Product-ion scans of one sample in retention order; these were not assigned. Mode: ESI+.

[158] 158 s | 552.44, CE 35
254.1602 Th / 9999

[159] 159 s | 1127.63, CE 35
364.1918 Th / 5512;
471.6504 Th / 9999

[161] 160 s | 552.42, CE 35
190.4430 Th / 9999

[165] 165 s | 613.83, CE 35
480.0673 Th / 9999

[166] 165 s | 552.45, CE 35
378.9888 Th / 9999

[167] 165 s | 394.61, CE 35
143.7920 Th / 9999;
164.9124 Th / 7294

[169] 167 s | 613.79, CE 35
311.4067 Th / 9999

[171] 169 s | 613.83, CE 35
186.9931 Th / 2037;
327.0601 Th / 6620;
423.5021 Th / 9999;
503.1257 Th / 4274

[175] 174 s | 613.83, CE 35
262.6375 Th / 6982;
464.4427 Th / 9999

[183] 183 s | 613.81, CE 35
164.0625 Th / 9999;
552.7660 Th / 4982

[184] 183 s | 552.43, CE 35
183.6510 Th / 3525;
344.2859 Th / 9999;
398.0175 Th / 3352

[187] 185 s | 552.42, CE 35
400.4166 Th / 9999

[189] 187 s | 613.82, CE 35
315.0592 Th / 3689;
530.5591 Th / 9999

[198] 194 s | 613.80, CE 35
360.8278 Th / 9999

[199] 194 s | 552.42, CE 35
397.2706 Th / 9999

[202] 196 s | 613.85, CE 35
394.3762 Th / 9999

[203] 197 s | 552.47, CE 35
340.3133 Th / 9999

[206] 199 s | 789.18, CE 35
469.1740 Th / 9999

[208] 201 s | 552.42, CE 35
354.5617 Th / 9999

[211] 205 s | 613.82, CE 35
523.0655 Th / 9999

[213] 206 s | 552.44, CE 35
203.1016 Th / 9999;
321.9280 Th / 2373

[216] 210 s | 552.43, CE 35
552.0878 Th / 9999

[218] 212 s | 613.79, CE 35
292.5453 Th / 9999

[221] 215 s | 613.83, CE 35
438.2161 Th / 9999

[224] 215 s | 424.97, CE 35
192.6943 Th / 9999

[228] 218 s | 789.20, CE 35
722.7897 Th / 9999

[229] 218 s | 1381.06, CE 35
427.1780 Th / 9999

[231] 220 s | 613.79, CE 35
303.3948 Th / 9198;
455.6867 Th / 9999

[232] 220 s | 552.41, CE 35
210.6665 Th / 9999

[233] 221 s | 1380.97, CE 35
487.5161 Th / 9999

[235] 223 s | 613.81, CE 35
296.9349 Th / 9999

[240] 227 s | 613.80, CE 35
187.9296 Th / 3054;
205.0096 Th / 9999

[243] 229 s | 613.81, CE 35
191.6568 Th / 9999;
217.5861 Th / 7299;
398.1398 Th / 4885

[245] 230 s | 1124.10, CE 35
562.8206 Th / 9999;
671.2605 Th / 8759;
965.2874 Th / 4958

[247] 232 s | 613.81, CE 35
305.1132 Th / 7109;
341.6844 Th / 8080;
519.0727 Th / 9999;
525.5893 Th / 6157

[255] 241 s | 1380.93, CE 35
658.5890 Th / 9999

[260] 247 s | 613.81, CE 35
328.9503 Th / 7436;
349.0884 Th / 9999

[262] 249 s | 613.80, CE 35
327.4922 Th / 9999

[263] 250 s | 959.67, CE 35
484.5015 Th / 8949;
672.7586 Th / 2946;
751.1688 Th / 2807;
793.8379 Th / 5029;
835.2222 Th / 9999

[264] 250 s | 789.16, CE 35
743.7863 Th / 9999

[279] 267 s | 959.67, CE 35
353.3943 Th / 4082;
852.9982 Th / 9999

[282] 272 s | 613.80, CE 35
306.6487 Th / 9999

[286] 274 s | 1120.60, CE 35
370.4423 Th / 9999;
669.2390 Th / 6576

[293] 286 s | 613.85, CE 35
270.2939 Th / 9999

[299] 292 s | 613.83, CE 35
545.3699 Th / 9999

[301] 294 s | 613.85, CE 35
316.2022 Th / 9999

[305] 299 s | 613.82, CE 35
611.2639 Th / 9999

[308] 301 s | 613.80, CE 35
295.3296 Th / 9999;
394.6606 Th / 9149

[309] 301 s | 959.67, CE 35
418.4257 Th / 9999

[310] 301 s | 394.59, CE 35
163.4692 Th / 9999

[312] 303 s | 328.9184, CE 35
287.7686 Th / 9999

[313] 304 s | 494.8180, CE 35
320.9959 Th / 1110;
349.0781 Th / 1451;
381.3131 Th / 687;
404.8997 Th / 3625;
420.8181 Th / 2478;
448.8993 Th / 2235;
453.8537 Th / 9999;
456.2350 Th / 1700;
466.9302 Th / 1321;
471.3876 Th / 788;
472.0170 Th / 657;
472.8080 Th / 984;
474.0094 Th / 2250;
476.9723 Th / 1339;
480.3802 Th / 687;
481.7215 Th / 999;
483.0800 Th / 1318;
485.3177 Th / 1380

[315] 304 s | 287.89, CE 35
132.0322 Th / 418;
152.8878 Th / 464;
161.0848 Th / 792;
190.9625 Th / 803;
227.0576 Th / 527;
228.2065 Th / 491;
241.9808 Th / 1832;
245.0782 Th / 1883;
245.8646 Th / 1474;
246.9156 Th / 9999;
250.9507 Th / 843;
257.9444 Th / 657;
266.9230 Th / 4743;
269.1000 Th / 3684;
270.2729 Th / 2859

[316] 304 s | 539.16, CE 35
289.2560 Th / 1166;
352.2753 Th / 2167;
376.7386 Th / 461;
464.9299 Th / 4755;
476.7971 Th / 3720;
492.8864 Th / 5053;
493.6558 Th / 921;
497.6517 Th / 2304;
505.7245 Th / 4702;
507.8528 Th / 4831;
509.3023 Th / 4045;
513.7208 Th / 801;
518.1445 Th / 2081;
518.8633 Th / 9999;
524.7908 Th / 4936;
527.3505 Th / 1213

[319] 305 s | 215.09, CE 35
169.0527 Th / 666;
179.0088 Th / 759;
187.0095 Th / 831;
197.0321 Th / 9999

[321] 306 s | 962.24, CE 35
579.7922 Th / 6098;
749.7048 Th / 9457;
957.3196 Th / 9999

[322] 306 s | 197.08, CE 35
110.9138 Th / 543;
136.9089 Th / 445;
151.0514 Th / 1822;
155.9593 Th / 416;
161.0571 Th / 898;
169.0323 Th / 2646;
178.9500 Th / 9999

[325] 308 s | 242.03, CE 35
200.9293 Th / 9999;
214.0392 Th / 989;
223.0517 Th / 624;
223.9922 Th / 1988

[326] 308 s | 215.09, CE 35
168.9993 Th / 727;
179.0479 Th / 1455;
186.9056 Th / 1092;
197.1012 Th / 9999

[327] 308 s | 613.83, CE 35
312.2823 Th / 4021;
337.0126 Th / 9999;
590.2040 Th / 7953

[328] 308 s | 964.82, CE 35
256.7538 Th / 6581;
721.9574 Th / 9999;
912.4252 Th / 4770;
933.0578 Th / 5087;
937.2632 Th / 5737

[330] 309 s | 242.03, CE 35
200.9178 Th / 9999;
213.9775 Th / 1048;
224.0661 Th / 1299

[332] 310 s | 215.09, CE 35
169.0561 Th / 721;
178.9865 Th / 701;
187.0579 Th / 1113;
197.0915 Th / 9999

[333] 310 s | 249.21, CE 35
115.0123 Th / 2473;
172.8811 Th / 9999;
174.9582 Th / 4333;
189.0545 Th / 1946;
203.0488 Th / 2368;
208.9836 Th / 754;
222.0282 Th / 1814;
231.1957 Th / 6699;
234.9196 Th / 1214

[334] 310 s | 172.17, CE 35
57.9146 Th / 532;
112.0231 Th / 3076;
113.9385 Th / 652;
115.8725 Th / 899;
125.0377 Th / 509;
130.9114 Th / 9999;
144.0353 Th / 929;
149.8948 Th / 1340;
153.9385 Th / 6894

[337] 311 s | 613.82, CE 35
193.2471 Th / 6352;
523.5178 Th / 3125;
596.3463 Th / 9999

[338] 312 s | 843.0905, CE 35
300.8347 Th / 9999

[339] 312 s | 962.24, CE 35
443.4517 Th / 9999

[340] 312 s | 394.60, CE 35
194.9872 Th / 1936;
213.1102 Th / 941;
223.0955 Th / 1601;
235.2583 Th / 976;
255.3223 Th / 2116;
278.2590 Th / 1810;
279.1574 Th / 1846;
283.1130 Th / 1921;
334.9788 Th / 3652;
349.0092 Th / 7812;
352.8656 Th / 4670;
353.9180 Th / 6811;
355.1985 Th / 877;
367.0699 Th / 948;
370.7387 Th / 1288;
375.9497 Th / 9999;
377.0224 Th / 3376;
381.1903 Th / 4585

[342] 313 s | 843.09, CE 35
303.5431 Th / 4904;
829.4285 Th / 5698;
834.0404 Th / 9999

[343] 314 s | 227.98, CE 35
186.9498 Th / 9999;
206.9839 Th / 425;
210.0752 Th / 1108

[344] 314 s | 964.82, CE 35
618.6904 Th / 785;
951.4009 Th / 9999

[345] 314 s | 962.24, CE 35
293.1491 Th / 3625;
533.1431 Th / 4834;
591.2111 Th / 6074;
845.9608 Th / 4284;
915.3088 Th / 4697;
943.1212 Th / 9999

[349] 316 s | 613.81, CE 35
306.3087 Th / 7499;
395.3739 Th / 9999;
420.6679 Th / 3794;
595.3611 Th / 1916

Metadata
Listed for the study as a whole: food metagenome, blank sample
Acquired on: LTQ-FT (Thermo Fisher Scientific)
Sample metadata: food: Lactic acid bacteria beverages; organism: food metagenome
Title: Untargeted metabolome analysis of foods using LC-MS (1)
